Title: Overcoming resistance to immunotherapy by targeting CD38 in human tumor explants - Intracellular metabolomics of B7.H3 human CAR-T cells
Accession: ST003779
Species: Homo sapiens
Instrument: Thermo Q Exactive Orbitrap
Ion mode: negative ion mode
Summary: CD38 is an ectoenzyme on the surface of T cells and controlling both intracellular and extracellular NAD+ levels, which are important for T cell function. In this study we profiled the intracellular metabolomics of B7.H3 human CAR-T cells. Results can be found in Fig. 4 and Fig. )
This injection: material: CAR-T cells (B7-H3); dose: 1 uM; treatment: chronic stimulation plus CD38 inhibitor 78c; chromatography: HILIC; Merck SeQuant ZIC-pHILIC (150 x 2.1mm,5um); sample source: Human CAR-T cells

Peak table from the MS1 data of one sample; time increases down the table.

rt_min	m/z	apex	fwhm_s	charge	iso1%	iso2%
8.84	154.947	7.0e5	13	-	-	-
8.84	318.010	6.6e5	8	-	-	-
8.84	130.062	4.8e5	6	-	-	-
8.84	162.076	4.6e5	6	-	-	-
8.84	220.046	4.5e5	7	-	-	-
8.84	378.072	4.5e5	6	-	-	-
8.84	141.030	4.3e5	8	-	-	-
8.84	267.045	3.8e5	10	-	-	-
8.84	282.033	3.6e5	9	-	-	-
8.84	409.986	3.4e5	5	-	-	-
8.84	313.032	3.1e5	10	-	-	-
8.84	271.069	2.5e5	8	-	-	-
8.84	148.033	2.4e5	13	-	-	-
8.84	389.985	2.0e5	7	-	-	-
8.84	183.041	1.8e5	8	-	-	-
8.84	138.987	1.8e5	13	-	-	-
8.84	229.082	1.7e5	33	-	-	-
8.86	285.025	1.5e6	17	-	-	-
8.86	139.051	1.3e6	7	-	-	-
8.86	237.061	1.1e6	9	-	-	-
8.86	351.073	1.1e6	5	-	-	-
8.86	275.088	1.1e6	9	-	-	-
8.86	84.009	1.0e6	22	-	-	-
8.86	201.040	8.7e5	13	-	-	-
8.86	237.124	8.5e5	21	-	-	-
8.86	331.047	7.4e5	26	-	-	-
8.86	276.072	7.0e5	7	-	-	-
8.86	144.030	6.9e5	5	-	-	-
8.86	114.019	6.3e5	10	-	-	-
8.86	203.014	5.4e5	7	-	-	-
8.86	112.988	5.4e5	9	-	-	-
8.86	271.010	5.1e5	7	-	-	-
8.86	257.077	4.9e5	13	-	-	-
8.86	301.067	4.8e5	14	-	-	-
8.86	233.030	4.8e5	9	-	-	-
8.86	170.833	4.6e5	7	-	-	-
8.86	142.014	4.5e5	7	-	-	-
8.86	273.037	3.9e5	5	-	-	-
8.86	199.024	3.8e5	10	-	-	-
8.86	187.072	3.8e5	9	-	-	-
8.86	329.152	3.7e5	8	-	-	-
8.86	350.030	3.5e5	7	-	-	-
8.86	221.031	3.5e5	5	-	-	-
8.86	407.989	3.5e5	5	-	-	-
8.86	246.062	3.4e5	9	-	-	-
8.86	205.035	3.1e5	10	-	-	-
8.86	258.061	3.1e5	9	-	-	-
8.86	219.033	3.0e5	8	-	-	-
8.86	152.083	3.0e5	9	-	-	-
8.86	175.013	3.0e5	9	-	-	-
8.86	257.058	2.9e5	5	-	-	-
8.86	153.019	2.8e5	18	-	-	-
8.86	168.030	2.7e5	13	-	-	-
8.86	367.105	2.6e5	5	-	-	-
8.86	207.050	2.5e5	8	-	-	-
8.86	273.061	2.5e5	6	-	-	-
8.86	170.985	2.0e5	21	-	-	-
8.86	124.040	1.9e5	10	-	-	-
8.86	262.064	1.9e5	7	-	-	-
8.86	289.056	1.8e5	8	-	-	-
8.86	232.993	1.7e5	10	-	-	-
8.86	290.099	1.6e5	12	-	-	-
8.86	330.051	1.6e5	6	-	-	-
8.88	337.105	1.5e6	7	-	-	-
8.88	208.985	1.5e6	9	-	-	-
8.88	162.839	1.4e6	9	-	-	-
8.88	305.051	1.3e6	10	-	-	-
8.88	364.069	9.7e5	6	-	-	-
8.88	82.954	8.1e5	9	-	-	-
8.88	165.030	8.1e5	6	-	-	-
8.88	383.046	6.6e5	13	-	-	-
8.88	173.045	6.4e5	11	-	-	-
8.88	162.012	6.4e5	8	-	-	-
8.88	287.040	5.8e5	7	-	-	-
8.88	184.985	5.3e5	8	-	-	-
8.88	210.982	5.3e5	7	-	-	-
8.88	321.063	4.5e5	8	-	-	-
8.88	263.040	4.2e5	7	-	-	-
8.88	282.993	4.0e5	8	-	-	-
8.88	143.035	3.9e5	14	-	-	-
8.88	169.014	3.9e5	9	-	-	-
8.88	84.951	3.8e5	7	-	-	-
8.88	228.051	3.7e5	7	-	-	-
8.88	168.836	3.5e5	7	-	-	-
8.88	229.035	3.0e5	25	-	-	-
8.88	172.830	2.9e5	7	-	-	-
8.88	407.083	2.8e5	22	-	-	-
8.88	155.035	2.6e5	13	-	-	-
8.88	211.024	2.6e5	13	-	-	-
8.88	317.051	2.3e5	14	-	-	-
8.88	152.035	2.1e5	15	-	-	-
8.88	242.961	2.1e5	11	-	-	-
8.88	145.050	1.9e5	11	-	-	-
8.88	152.996	1.8e5	21	-	-	-
8.90	160.842	1.1e6	10	-	-	-
8.90	334.046	7.9e5	9	-	-	-
8.90	351.037	6.8e5	16	-	-	-
8.90	154.014	6.4e5	20	-	-	-
8.90	164.984	6.1e5	15	-	-	-
8.90	405.095	5.9e5	5	-	-	-
